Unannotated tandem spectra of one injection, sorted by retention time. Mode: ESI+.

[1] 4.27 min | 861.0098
Tall (33-100%) at m/z 574.339 / 556.330 / 520.308 / 538.319 / 502.297 / 238.073 / 575.344.
Medium (8-33%) at m/z 557.334 / 521.313 / 255.206 / 539.322 / 503.300 / 558.329 / 271.204 / 395.294 / 266.104 / 576.341 / 253.192.

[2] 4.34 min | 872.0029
Tall (33-100%) at m/z 596.322 / 471.308 / 574.339 / 556.332 / 502.299 / 520.309 / 538.317 / 472.311 / 238.073.
Medium (8-33%) at m/z 575.344 / 255.208 / 597.327 / 557.336 / 578.312 / 271.202 / 539.320 / 521.312 / 503.300.

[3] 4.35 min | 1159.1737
Tall (33-100%) at m/z 574.340 / 556.332 / 596.324.
Medium (8-33%) at m/z 575.345 / 597.327 / 538.318 / 557.333 / 576.342 / 520.306 / 1044.646 / 1022.675 / 471.310.
Short (0-8%) at m/z 502.296 / 1045.651 / 919.636 / 238.073 / 1023.674 / 1147.684.

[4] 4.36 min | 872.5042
Tall (33-100%) at m/z 596.324 / 471.307 / 574.341 / 502.296 / 556.326 / 538.321 / 520.309.
Medium (8-33%) at m/z 238.072 / 597.321 / 575.346 / 472.312 / 255.208 / 557.335 / 521.314 / 539.321 / 503.298 / 578.316 / 598.327.

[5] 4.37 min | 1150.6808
Tall (33-100%) at m/z 574.340 / 556.329 / 538.318 / 520.308 / 502.296 / 575.344.
Medium (8-33%) at m/z 557.333 / 238.072 / 539.323 / 255.209 / 521.311 / 503.301 / 576.343 / 271.204 / 395.293.
Short (0-8%) at m/z 266.105 / 558.332 / 253.193.

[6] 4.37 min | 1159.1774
Tall (33-100%) at m/z 574.341 / 596.322 / 556.331.
Medium (8-33%) at m/z 575.345 / 538.320 / 597.321 / 576.344 / 471.305 / 520.310 / 557.335 / 1022.665 / 238.075 / 1045.653.
Short (0-8%) at m/z 1044.656 / 502.301 / 1023.656 / 539.319 / 699.357.

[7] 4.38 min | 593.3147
Tall (33-100%) at m/z 471.308.
Medium (8-33%) at m/z 472.309 / 395.293 / 255.209 / 502.295 / 520.307.
Short (0-8%) at m/z 253.193 / 148.000 / 560.303 / 538.321 / 453.298 / 271.201 / 578.305 / 413.299 / 126.018 / 576.260 / 396.296 / 238.070.

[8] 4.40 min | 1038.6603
Tall (33-100%) at m/z 238.072 / 502.297 / 574.339 / 520.306 / 538.317 / 556.327.
Medium (8-33%) at m/z 575.341 / 557.330 / 503.294 / 255.208 / 521.311 / 539.321 / 395.288 / 220.062 / 377.284 / 266.104 / 301.251 / 239.076.

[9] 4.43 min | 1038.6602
Tall (33-100%) at m/z 238.071 / 574.339.
Medium (8-33%) at m/z 502.299 / 520.308 / 538.317 / 556.330 / 220.063 / 557.330 / 503.298 / 239.073 / 539.325.
Short (0-8%) at m/z 521.313 / 301.249 / 395.293 / 126.018 / 575.341 / 273.223 / 255.210.

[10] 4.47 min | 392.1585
Tall (33-100%) at m/z 105.027.
Medium (8-33%) at m/z 225.099 / 174.084 / 146.054 / 173.070 / 174.054 / 106.030 / 149.024.
Short (0-8%) at m/z 128.045 / 224.120 / 252.113 / 227.115 / 147.060 / 270.113 / 168.074 / 155.062 / 201.102 / 293.240.

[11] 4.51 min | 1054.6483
Tall (33-100%) at m/z 520.309 / 574.326 / 538.316 / 556.336.
Medium (8-33%) at m/z 596.319 / 521.312 / 502.301 / 575.344 / 503.305 / 238.075 / 597.336 / 539.327 / 471.316 / 578.314 / 520.201 / 520.148 / 413.312 / 576.266.

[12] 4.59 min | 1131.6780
Tall (33-100%) at m/z 520.308 / 522.324 / 540.331 / 574.339 / 580.328 / 538.320 / 504.311 / 556.326 / 238.073 / 523.326.
Medium (8-33%) at m/z 521.311 / 575.341 / 541.338 / 539.326 / 502.298 / 581.327 / 505.319 / 558.344.

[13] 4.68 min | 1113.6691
Tall (33-100%) at m/z 504.312 / 540.334 / 522.323.
Medium (8-33%) at m/z 558.345 / 505.318 / 541.338 / 523.327 / 238.071 / 556.329 / 559.348 / 538.318.
Short (0-8%) at m/z 397.310 / 520.307 / 506.316 / 379.298 / 542.336 / 316.156 / 557.333.

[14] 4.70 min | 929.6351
Tall (33-100%) at m/z 283.239 / 411.286 / 253.194.
Medium (8-33%) at m/z 301.250 / 429.298 / 284.244 / 271.203 / 393.277 / 413.300 / 447.314 / 395.293 / 430.308 / 412.296 / 254.197.
Short (0-8%) at m/z 129.052 / 302.255 / 465.314 / 396.292.

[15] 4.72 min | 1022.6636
Tall (33-100%) at m/z 504.313 / 522.324 / 540.335 / 505.315.
Medium (8-33%) at m/z 523.327 / 238.074 / 397.305 / 506.315 / 379.299 / 255.207 / 541.340 / 504.221 / 558.343 / 316.157.
Short (0-8%) at m/z 538.304 / 126.016 / 520.311 / 524.326.

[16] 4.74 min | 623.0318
Tall (33-100%) at m/z 540.005 / 623.032 / 477.989 / 558.018.
Medium (8-33%) at m/z 393.969 / 475.993 / 455.987 / 415.972 / 413.977 / 331.953 / 541.009 / 351.958 / 289.943.
Short (0-8%) at m/z 457.983 / 287.948 / 290.926 / 478.990 / 291.935.

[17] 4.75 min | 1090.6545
Tall (33-100%) at m/z 558.346 / 504.314 / 238.072 / 540.335 / 522.323.
Medium (8-33%) at m/z 559.348 / 505.317 / 397.308 / 523.329 / 541.340 / 560.347 / 239.075 / 398.313 / 255.210.
Short (0-8%) at m/z 379.298 / 506.318 / 415.318 / 220.061.

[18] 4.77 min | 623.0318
Tall (33-100%) at m/z 540.006 / 623.031 / 477.989.
Medium (8-33%) at m/z 558.018 / 475.993 / 393.970 / 455.987 / 413.977 / 415.968 / 541.009 / 331.952 / 351.961.
Short (0-8%) at m/z 289.942 / 457.985 / 395.969 / 287.949 / 353.954 / 373.964.

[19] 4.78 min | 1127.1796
Tall (33-100%) at m/z 558.344 / 580.329 / 559.348.
Medium (8-33%) at m/z 540.336 / 455.311 / 522.324 / 581.334 / 504.313 / 238.071 / 560.345.
Short (0-8%) at m/z 541.336 / 1012.653 / 1013.657 / 887.637 / 582.327 / 523.323 / 456.313 / 505.318.

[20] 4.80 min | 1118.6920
Tall (33-100%) at m/z 558.344 / 559.347 / 504.313 / 540.335.
Medium (8-33%) at m/z 522.324 / 238.072 / 397.309 / 505.317 / 541.339 / 560.347 / 523.327.
Short (0-8%) at m/z 398.312 / 415.320 / 542.337 / 506.314 / 255.210 / 524.328 / 379.298.

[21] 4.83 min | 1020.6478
Tall (33-100%) at m/z 504.313 / 558.344 / 238.071 / 522.323 / 540.336.
Medium (8-33%) at m/z 397.307 / 505.314 / 559.349 / 523.329 / 541.337 / 379.297 / 398.314 / 415.320 / 255.209 / 506.315.
Short (0-8%) at m/z 273.222 / 257.223 / 126.015.

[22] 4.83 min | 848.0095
Tall (33-100%) at m/z 455.312 / 580.326 / 504.312 / 558.347 / 238.074 / 522.323.
Medium (8-33%) at m/z 540.335 / 456.314 / 581.335 / 505.319 / 559.346 / 523.328 / 541.340 / 562.320 / 397.307 / 379.296 / 582.336.
Short (0-8%) at m/z 239.074.

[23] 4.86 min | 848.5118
Tall (33-100%) at m/z 455.311 / 580.326 / 504.313 / 558.345 / 238.073.
Medium (8-33%) at m/z 540.331 / 456.314 / 522.320 / 581.330 / 505.314 / 559.351 / 397.306 / 523.328 / 541.333 / 582.327 / 562.315 / 255.213 / 379.298.

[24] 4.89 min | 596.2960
Tall (33-100%) at m/z 596.291.
Medium (8-33%) at m/z 578.281.
Short (0-8%) at m/z 579.284 / 560.280 / 560.250 / 148.002 / 227.178 / 242.041 / 543.265 / 542.271 / 260.052 / 471.286 / 544.319 / 455.309 / 294.031 / 526.298 / 580.300 / 579.175.

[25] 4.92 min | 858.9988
Tall (33-100%) at m/z 580.328 / 602.307 / 522.328 / 238.072 / 504.312 / 455.312 / 581.326.
Medium (8-33%) at m/z 562.314 / 505.313 / 558.344 / 603.303 / 540.333 / 559.340 / 523.332 / 456.320 / 563.313 / 582.326 / 542.255.

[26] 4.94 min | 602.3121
Tall (33-100%) at m/z 602.312.
Short (0-8%) at m/z 600.302 / 280.042 / 109.104 / 596.301 / 126.017 / 255.198 / 566.287 / 578.281 / 148.002 / 256.023 / 405.274 / 566.247 / 282.027 / 487.300 / 597.286 / 542.261 / 225.058.

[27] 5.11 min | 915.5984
Tall (33-100%) at m/z 469.293.
Medium (8-33%) at m/z 470.294 / 471.304.
Short (0-8%) at m/z 487.303 / 487.261 / 602.295 / 472.301 / 603.318 / 455.298 / 469.169.

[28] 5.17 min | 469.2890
Tall (33-100%) at m/z 469.293.
Medium (8-33%) at m/z 395.294 / 467.272 / 254.197 / 107.081 / 253.168 / 95.075 / 109.096 / 271.208 / 174.139 / 253.196 / 287.204 / 467.220 / 173.125 / 396.275 / 155.076 / 145.100 / 367.296.

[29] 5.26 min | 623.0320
Tall (33-100%) at m/z 540.007 / 623.033 / 477.988 / 558.019.
Medium (8-33%) at m/z 393.970 / 475.994 / 455.987 / 413.974 / 331.952 / 541.010 / 415.972.
Short (0-8%) at m/z 351.954 / 457.982 / 289.943 / 290.926 / 478.985 / 287.945 / 333.946.

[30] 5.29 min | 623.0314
Tall (33-100%) at m/z 540.007 / 623.032 / 477.990 / 558.014.
Medium (8-33%) at m/z 475.995 / 455.986 / 393.968 / 541.009 / 413.976 / 331.952 / 415.969.
Short (0-8%) at m/z 351.960 / 333.946 / 457.983 / 289.942 / 274.928 / 478.972 / 353.957.

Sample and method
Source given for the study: animalia
MS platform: maXis
Preparation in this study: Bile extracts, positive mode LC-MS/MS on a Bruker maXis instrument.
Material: bile
Method: positive mode LC-MS/MS, maXis
Title: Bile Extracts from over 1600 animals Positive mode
